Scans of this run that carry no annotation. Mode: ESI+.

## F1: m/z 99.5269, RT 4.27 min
97.027 999
88.022 551
80.992 465
87.002 287
82.013 250
97.008 206

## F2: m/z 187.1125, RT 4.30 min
170.085 999
93.071 988
162.971 967
183.013 912
97.029 782

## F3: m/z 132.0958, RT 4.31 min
86.094 999
113.963 491
90.008 343
113.991 48

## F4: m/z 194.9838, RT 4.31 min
176.981 999
122.977 238
175.982 198
170.983 189
107.043 173
189.973 138
158.978 107

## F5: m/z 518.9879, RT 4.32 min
507.502 999
498.487 897
516.504 321
365.800 297
502.318 280
199.131 254
305.106 234
413.933 221
342.915 219
485.909 219
415.859 217
318.666 210
480.467 208
426.834 195
481.302 195
460.972 193
207.095 191
115.076 189
517.324 189
191.142 186
408.001 186
345.032 184
510.795 182
254.902 178
89.060 171
474.807 169
378.061 163
410.836 163

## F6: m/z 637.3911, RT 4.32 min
177.111 999
221.135 629
89.054 544
304.765 527
152.072 506
316.829 442
133.087 395
370.977 378
356.130 365
362.075 344
206.045 340
431.069 340
243.124 332
592.290 306
249.074 298
405.133 281
589.301 281
438.227 276
134.085 272
283.181 263
441.257 259
386.162 251
463.299 251
593.279 251
350.865 246
239.158 230
617.453 225
383.095 221

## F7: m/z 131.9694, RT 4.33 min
113.962 999
86.098 722

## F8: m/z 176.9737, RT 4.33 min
167.017 999
141.951 919
158.965 799
101.057 719
140.960 649
122.952 589
159.079 549
157.183 190

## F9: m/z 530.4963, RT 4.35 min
509.992 999
314.861 910
105.035 603
97.063 564
428.307 514
356.020 504
450.150 504
339.103 480
389.839 470
456.877 460
248.909 440
270.874 400
509.098 400
400.438 396
325.158 391
507.496 391
458.876 366
150.965 361
490.802 356
447.796 321
197.120 307
491.175 302
233.068 292
519.514 277
229.142 272
489.037 252
468.009 242
422.249 223

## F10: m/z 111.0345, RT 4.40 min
88.025 999
97.027 705
91.026 587
88.925 98
82.019 62

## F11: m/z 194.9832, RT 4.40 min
176.978 999
177.985 166
138.127 122
184.965 104
177.009 90
170.971 79
174.822 79
174.141 56

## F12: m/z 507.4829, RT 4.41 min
498.487 999
489.479 614
317.338 599
318.920 588
491.845 562
357.253 557
383.024 557
429.152 557
370.261 546
275.847 525
488.811 525
474.905 500
145.098 479
466.310 468
353.314 448
450.141 448
389.886 427
504.190 427
442.349 411
259.961 401
390.163 401
290.929 380
375.806 364
309.902 354
375.215 349
454.918 349
505.273 349
499.495 343

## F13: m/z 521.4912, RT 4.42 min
507.493 999
498.492 906
519.323 570
415.195 542
508.022 518
509.894 481
195.138 457
317.000 453
455.329 437
451.478 429
516.496 400
251.908 368
305.863 368
498.597 368
410.358 364
472.845 336
413.939 320
247.920 315
227.143 311
320.920 307
425.840 303
473.829 303
225.893 299
331.887 299
510.001 295
247.067 275
395.134 275
494.905 275

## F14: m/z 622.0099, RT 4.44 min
540.007 999
413.980 452
563.875 336
620.349 327
620.317 284
217.161 229
429.836 229
336.955 227
469.340 225
295.233 213
322.174 209
619.334 207
186.967 205
309.952 201
317.339 196
97.091 186
482.963 186
191.068 184
411.982 184
291.002 176
457.276 176
507.874 176
250.181 170
263.131 170
214.981 166
246.920 166
274.928 166
523.890 160

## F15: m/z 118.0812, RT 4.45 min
118.084 999
118.033 174
118.120 111

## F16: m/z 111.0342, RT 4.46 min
99.012 999
97.027 615
98.132 463
87.002 134

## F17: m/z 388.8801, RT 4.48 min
310.924 999
334.850 699
345.106 699
369.841 686
285.098 668
371.878 662
321.895 613
372.920 558
218.079 546
343.199 546
277.129 527
254.883 509
370.884 484
386.879 447
387.163 447
191.069 441
368.880 441
249.090 429
335.858 404
209.163 392
318.849 386
270.240 380
341.216 368
256.888 355
274.889 355
372.887 355
319.906 349
118.090 337

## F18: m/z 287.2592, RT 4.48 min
226.216 999
270.241 133
227.220 99
271.245 31
105.099 13
228.223 12
238.876 11
216.103 11
88.073 10

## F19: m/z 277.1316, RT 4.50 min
277.136 999
201.043 673
219.124 659
195.904 609
219.063 581
275.151 532
269.920 524
248.932 517
266.946 432
234.949 383
224.912 284
259.014 241

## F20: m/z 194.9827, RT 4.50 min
176.980 999
158.966 294
153.071 142

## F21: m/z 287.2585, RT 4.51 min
226.216 999
227.218 209
270.243 125
271.242 23
264.904 17
285.276 13
269.912 13
228.225 12
272.121 11
265.000 10
228.892 10

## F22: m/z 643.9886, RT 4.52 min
488.766 999
89.061 968
327.198 930
350.160 867
616.197 867
550.163 813
508.019 790
473.754 767
588.435 759
628.786 751
606.822 736
346.889 674
571.734 612
184.069 589
307.342 589
591.563 558
303.123 550
497.314 542
596.911 542
591.716 527
268.086 519
642.408 519
615.838 511
384.882 503
572.715 480
551.144 449
283.128 442
177.113 434

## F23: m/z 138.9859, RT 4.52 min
102.970 999
120.979 979
84.958 484
121.015 259
84.980 223

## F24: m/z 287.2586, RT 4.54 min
226.218 999
227.215 218
84.088 137
227.249 71
271.243 70
227.140 58
227.790 34
184.032 29
219.028 29
220.243 28

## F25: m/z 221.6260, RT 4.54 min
192.116 999
201.120 501
123.045 454
183.106 296
210.125 265

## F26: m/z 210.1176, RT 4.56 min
144.103 999
86.106 560
190.109 482
190.918 465
170.044 456
85.099 382
191.029 382
100.073 348
130.099 326
193.951 304
201.118 295
114.102 265
171.107 256
192.830 130
191.114 52

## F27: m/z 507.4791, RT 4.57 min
455.327 999
498.992 798
381.006 730
153.125 722
418.866 714
245.113 697
426.841 688
505.233 680
453.942 671
369.883 647
312.381 638
411.237 638
401.232 630
382.160 613
442.488 613
238.961 604
399.864 604
458.839 579
443.816 563
177.108 537
299.925 537
484.900 512
360.859 495
393.296 495
498.491 495
123.127 487
488.863 453
279.154 445

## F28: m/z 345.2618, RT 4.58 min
226.217 999
227.218 144
343.167 18
338.898 11

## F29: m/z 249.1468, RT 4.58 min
190.109 999
154.018 932
110.101 915
233.006 881
237.156 737
212.916 635
229.999 610
209.951 474
231.016 364

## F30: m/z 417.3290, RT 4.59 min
359.303 999
172.100 977
400.324 765
312.295 659
299.905 620
350.871 614
358.299 608
286.176 603
415.207 592
255.842 541
268.161 519
347.899 514
328.880 480
227.128 475
415.342 447
399.333 441
313.286 430
396.672 430
309.875 419
353.103 419
399.135 413
415.468 413
268.219 385
264.189 374
396.340 346
314.297 329
340.878 324
315.310 302

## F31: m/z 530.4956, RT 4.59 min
507.505 999
498.485 865
133.091 413
452.783 383
509.999 349
366.945 325
458.532 316
131.070 310
372.838 301
232.896 282
233.115 279
177.113 267
516.493 261
270.871 255
457.889 255
525.960 255
502.910 246
296.129 243
321.929 243
481.261 240
508.142 237
277.099 228
125.094 225
417.173 216
482.819 213
475.869 210
451.490 200
395.828 197

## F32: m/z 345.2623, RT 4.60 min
240.232 999
226.217 379
241.236 187
343.295 185
227.220 46
242.237 21
320.152 20
242.139 19
250.954 18
173.904 16
127.108 16
308.912 15
327.899 15
279.113 14
227.250 14
279.881 13
240.299 13
342.242 12
324.296 11

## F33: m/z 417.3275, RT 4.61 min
326.841 999
344.192 802
302.855 732
353.827 732
140.084 718
306.908 696
191.071 682
317.907 682
303.868 669
293.002 633
399.306 633
375.874 619
400.118 605
295.850 591
342.890 591
356.255 584
379.053 577
339.891 549
366.871 549
374.158 535
184.040 521
322.266 486
399.215 478
337.215 471
396.944 436
398.854 408
407.145 387
314.311 366

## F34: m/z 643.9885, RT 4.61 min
537.802 999
416.038 928
199.051 876
401.201 876
529.294 859
502.309 832
103.073 806
133.082 797
99.067 745
400.148 718
487.151 683
535.292 666
251.086 648
269.173 648
438.995 648
548.775 596
421.833 587
333.226 552
394.995 517
550.776 500
618.218 482
576.977 464
489.774 447
623.038 447
490.157 324
621.349 263
641.045 245
572.710 210

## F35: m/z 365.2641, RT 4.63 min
307.272 999
262.213 265
308.277 209
240.227 155
240.278 68
209.129 63
241.230 59
339.241 57
126.050 56
321.841 55
332.857 53
259.083 50
323.202 45
309.095 44
196.130 42
314.015 42
309.275 39
241.093 33
331.206 31
339.896 30
347.946 28
290.998 25

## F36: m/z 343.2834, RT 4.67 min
240.231 999
241.235 119
253.966 27
266.932 21
338.904 19
125.094 18
104.060 18
188.978 18
239.083 18
124.119 18
163.027 18
183.176 17
333.910 17
241.273 16
312.131 14
272.889 13
230.925 12
226.214 12
293.090 11
308.912 10

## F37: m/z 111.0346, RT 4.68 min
99.530 999
88.019 297
90.521 100
99.010 55

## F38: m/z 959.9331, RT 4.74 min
358.139 999
798.151 924
940.987 874
259.146 849
740.669 816
914.429 799
670.740 732
760.960 724
841.103 716
734.925 699
822.877 683
957.982 641
340.105 591
806.657 583
754.718 574
514.956 533
813.099 533
731.840 524
486.832 516
845.676 516
846.607 500
902.011 483
607.112 449
856.095 441
801.766 433
873.704 400
888.112 391
613.050 383

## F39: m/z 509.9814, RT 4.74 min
507.501 999
498.605 713
498.490 649
383.971 387
499.000 372
507.995 372
481.302 363
461.502 332
103.075 310
507.290 298
89.057 286
465.360 286
171.095 280
488.479 280
414.477 277
203.032 264
451.996 249
117.093 230
499.513 230
227.923 218
294.884 215
205.162 212
463.978 212
243.941 209
280.334 203
133.085 197
480.492 197
388.893 184

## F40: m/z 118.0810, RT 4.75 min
108.476 999

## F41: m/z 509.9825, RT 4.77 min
507.490 999
498.492 403
499.677 319
143.092 306
232.926 289
453.951 283
194.111 279
290.093 270
460.506 226
460.977 220
281.847 213
175.103 209
133.089 207
433.241 194
195.115 192
435.232 190
139.054 188
285.066 173
330.846 167
388.863 167
415.257 165
324.926 163
285.875 158
423.107 156
190.942 152
417.221 150
414.074 146
153.000 135

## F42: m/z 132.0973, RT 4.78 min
113.963 999
81.855 179

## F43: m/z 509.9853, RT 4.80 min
507.503 999
89.059 701
102.071 659
321.929 569
498.498 540
133.085 537
379.359 369
80.054 333
339.893 333
454.333 330
320.123 317
115.075 314
386.475 314
299.161 275
494.292 275
299.927 268
494.826 268
475.903 265
255.210 262
443.143 252
212.916 242
451.489 239
341.926 236
352.237 236
337.141 230
454.936 230
473.848 230
451.302 226

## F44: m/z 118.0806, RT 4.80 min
118.086 999
118.066 151
118.030 69

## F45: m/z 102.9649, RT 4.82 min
84.954 999
88.021 749
97.029 438
79.016 348
99.034 53

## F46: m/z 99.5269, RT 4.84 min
88.022 999
79.014 218

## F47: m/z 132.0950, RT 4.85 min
86.095 999
111.033 399
94.124 112

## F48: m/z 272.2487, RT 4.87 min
254.243 999
190.094 862
235.908 825
217.953 768
227.902 681
234.957 652
188.980 594
252.907 572
266.942 543
231.113 500
235.975 485
252.995 232
117.051 217
236.052 145
244.968 123

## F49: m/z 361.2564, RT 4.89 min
226.217 999
227.218 110
156.113 34
359.196 25
286.837 24
266.963 23
227.191 22
287.151 22
324.235 22
242.243 18
302.219 17
346.252 16
147.100 15
302.862 13
228.217 13

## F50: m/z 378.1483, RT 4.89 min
360.152 999
241.150 215
362.144 179
361.153 175
240.234 168
301.004 121
237.124 115
329.177 114
302.205 111
368.876 110
273.121 109
241.230 94
361.025 93
315.881 91
125.039 90
285.193 86
344.019 85
348.870 85
268.021 83
360.235 83
247.126 82
363.159 81
284.188 78
358.992 77
362.223 73
134.093 70
124.119 69
270.174 68

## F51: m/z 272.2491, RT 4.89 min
254.248 999
255.251 229
256.253 173
230.989 163
237.204 136
261.073 126
230.855 97
86.058 39

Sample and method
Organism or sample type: Homo sapiens
Acquired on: maXis
Preparation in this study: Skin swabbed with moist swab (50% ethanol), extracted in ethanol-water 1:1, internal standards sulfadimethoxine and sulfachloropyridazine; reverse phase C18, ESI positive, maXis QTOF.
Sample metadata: clinical group: healthy; method: C18 reverse phase, ESI positive, maXis; material: facial skin swab; extract: ethanol-water 1:1
Project: Shiseido skin samples
